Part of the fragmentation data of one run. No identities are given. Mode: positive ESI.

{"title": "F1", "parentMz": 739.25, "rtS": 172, "mass_to_charge": [637.268, 721.811, 422.450, 409.199, 729.875, 639.917], "rel": [999, 174, 120, 98, 47, 38]}

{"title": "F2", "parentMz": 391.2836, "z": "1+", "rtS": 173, "mass_to_charge": [148.960, 149.936, 280.006, 166.970, 278.940, 261.815, 375.172, 328.164, 167.917, 260.913, 260.237], "rel": [999, 620, 265, 234, 116, 104, 68, 50, 46, 45, 41]}

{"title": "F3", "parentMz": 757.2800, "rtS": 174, "mass_to_charge": [749.275, 677.073, 685.943, 424.963, 738.873, 648.795, 506.064, 344.175, 587.249, 486.682, 668.477, 657.618, 667.043, 523.028], "rel": [999, 499, 450, 386, 342, 273, 273, 226, 218, 176, 140, 137, 127, 99]}

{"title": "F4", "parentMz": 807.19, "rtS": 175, "mass_to_charge": [474.070, 717.083, 797.993, 393.041, 645.228, 555.303, 483.312, 401.953, 636.129, 636.721, 311.991, 564.475, 635.568, 660.278], "rel": [999, 758, 679, 542, 459, 392, 273, 264, 226, 220, 219, 186, 180, 179]}

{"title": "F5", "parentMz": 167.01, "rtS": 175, "mass_to_charge": [125.872, 110.954, 148.914, 140.067, 150.065], "rel": [999, 357, 110, 83, 56]}

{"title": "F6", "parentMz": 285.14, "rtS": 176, "mass_to_charge": [270.074, 226.093, 197.042, 241.022, 267.086, 239.039], "rel": [999, 559, 440, 253, 64, 35]}

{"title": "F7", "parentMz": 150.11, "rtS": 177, "mass_to_charge": [132.910, 131.872], "rel": [999, 185]}

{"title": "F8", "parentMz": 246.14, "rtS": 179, "mass_to_charge": [228.983, 228.083, 200.043, 210.965, 132.060], "rel": [999, 632, 135, 49, 34]}

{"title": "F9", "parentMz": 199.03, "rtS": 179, "mass_to_charge": [82.972, 96.963, 158.038, 68.890, 80.956, 92.941, 106.925, 94.932, 181.088, 110.950, 120.983, 113.975, 100.044, 128.055], "rel": [999, 965, 930, 500, 500, 484, 480, 437, 436, 418, 415, 349, 299, 280]}

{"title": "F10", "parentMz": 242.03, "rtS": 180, "mass_to_charge": [195.908, 200.954, 224.039, 232.127, 197.188, 197.942, 144.116, 109.017], "rel": [999, 276, 153, 90, 87, 59, 50, 34]}

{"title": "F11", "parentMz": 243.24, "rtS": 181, "mass_to_charge": [198.130, 196.948, 225.081, 202.116, 211.075], "rel": [999, 249, 115, 77, 41]}

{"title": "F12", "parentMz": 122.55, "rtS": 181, "mass_to_charge": [103.884, 94.043, 88.029, 113.117, 100.109, 110.870], "rel": [999, 289, 269, 115, 101, 84]}

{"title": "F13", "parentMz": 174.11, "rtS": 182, "mass_to_charge": [157.068, 156.131, 131.993, 132.906, 127.982, 131.076, 129.964, 144.036, 153.043, 127.126, 109.927, 71.060, 137.975, 118.145], "rel": [999, 519, 340, 324, 171, 102, 97, 78, 66, 66, 52, 46, 46, 45]}

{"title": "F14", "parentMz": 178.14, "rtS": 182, "mass_to_charge": [87.864, 115.977, 160.067, 131.936, 158.088, 161.055, 168.963, 142.048, 149.885, 151.018, 163.044, 104.903], "rel": [999, 292, 201, 180, 119, 102, 92, 56, 48, 39, 34, 30]}

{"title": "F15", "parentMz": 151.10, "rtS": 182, "mass_to_charge": [88.891, 132.935, 134.002, 106.995, 109.878], "rel": [999, 650, 528, 108, 65]}

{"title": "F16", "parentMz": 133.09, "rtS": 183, "mass_to_charge": [114.875, 96.896, 78.875, 72.945], "rel": [999, 403, 65, 42]}

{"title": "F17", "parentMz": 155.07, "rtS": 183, "mass_to_charge": [136.968, 112.873, 108.921, 113.876, 127.038, 137.905, 110.999, 72.929], "rel": [999, 126, 101, 68, 49, 36, 31, 30]}

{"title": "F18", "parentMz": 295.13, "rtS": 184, "mass_to_charge": [119.908, 147.981, 277.074, 249.053, 129.974, 253.954, 285.800, 260.195, 101.992, 201.074, 229.188, 196.947], "rel": [999, 880, 586, 124, 84, 64, 59, 49, 41, 39, 37, 33]}

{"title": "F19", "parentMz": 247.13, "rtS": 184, "mass_to_charge": [117.992, 230.080, 229.014, 71.906, 201.006, 205.932, 238.762, 184.193, 115.960], "rel": [999, 353, 217, 189, 171, 146, 53, 45, 38]}

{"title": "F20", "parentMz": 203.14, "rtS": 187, "mass_to_charge": [131.978, 157.019, 185.020, 86.006], "rel": [999, 397, 253, 32]}

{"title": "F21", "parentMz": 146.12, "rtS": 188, "mass_to_charge": [128.067, 136.933, 128.901, 103.892, 100.082, 118.993, 103.005, 58.921, 131.035, 101.041], "rel": [999, 735, 396, 350, 90, 83, 46, 40, 35, 33]}

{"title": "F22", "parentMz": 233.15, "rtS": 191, "mass_to_charge": [215.018, 187.105, 131.955, 73.945], "rel": [999, 547, 152, 121]}

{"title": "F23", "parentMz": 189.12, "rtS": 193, "mass_to_charge": [143.030, 170.940, 132.038], "rel": [999, 540, 203]}

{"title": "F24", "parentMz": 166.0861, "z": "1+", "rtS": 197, "mass_to_charge": [120.995, 119.946, 125.874, 149.934], "rel": [999, 129, 124, 60]}

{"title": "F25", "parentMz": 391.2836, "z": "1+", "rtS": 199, "mass_to_charge": [148.907, 149.931, 279.952, 279.035, 167.032, 167.945, 260.058, 260.925, 301.847, 333.787, 261.988, 374.150, 307.198], "rel": [999, 837, 429, 197, 173, 104, 55, 53, 52, 36, 34, 32, 32]}

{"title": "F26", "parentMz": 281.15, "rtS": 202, "mass_to_charge": [181.964, 135.932, 264.056, 235.075, 262.989, 165.068], "rel": [999, 593, 259, 168, 120, 42]}

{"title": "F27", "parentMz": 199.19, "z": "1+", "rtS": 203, "mass_to_charge": [157.913, 180.999, 82.036, 96.906, 157.124, 83.027, 107.973, 68.983, 98.025, 111.972, 111.033, 93.997, 114.922, 129.152], "rel": [999, 379, 78, 76, 74, 70, 68, 66, 64, 62, 61, 60, 57, 54]}

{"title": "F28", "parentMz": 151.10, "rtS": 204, "mass_to_charge": [88.900, 130.168, 132.937, 109.877, 138.953, 106.844, 123.165, 86.980, 118.971], "rel": [999, 862, 684, 258, 149, 102, 41, 39, 32]}

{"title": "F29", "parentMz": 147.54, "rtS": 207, "mass_to_charge": [128.940, 130.086, 101.017, 105.900, 102.031, 87.935, 119.051, 85.045, 114.899, 90.956, 72.945, 114.044, 71.890, 104.973], "rel": [999, 757, 356, 255, 220, 157, 147, 137, 102, 91, 89, 84, 74, 63]}

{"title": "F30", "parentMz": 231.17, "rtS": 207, "mass_to_charge": [85.976, 213.021, 185.147, 118.091, 214.077, 224.836], "rel": [999, 149, 134, 49, 46, 35]}

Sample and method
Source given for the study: sea water
Instrument: TSQ Vantage (Thermo Scientific)
Method: reverse phase LC, TSQ Vantage SRM, ESI
Material: surface seawater
Setting: coastal bay, surface water
Title: MetaboLights MTBLS293 - GNPS Metabolites from surface seawater collected in Narragansett Bay
Repository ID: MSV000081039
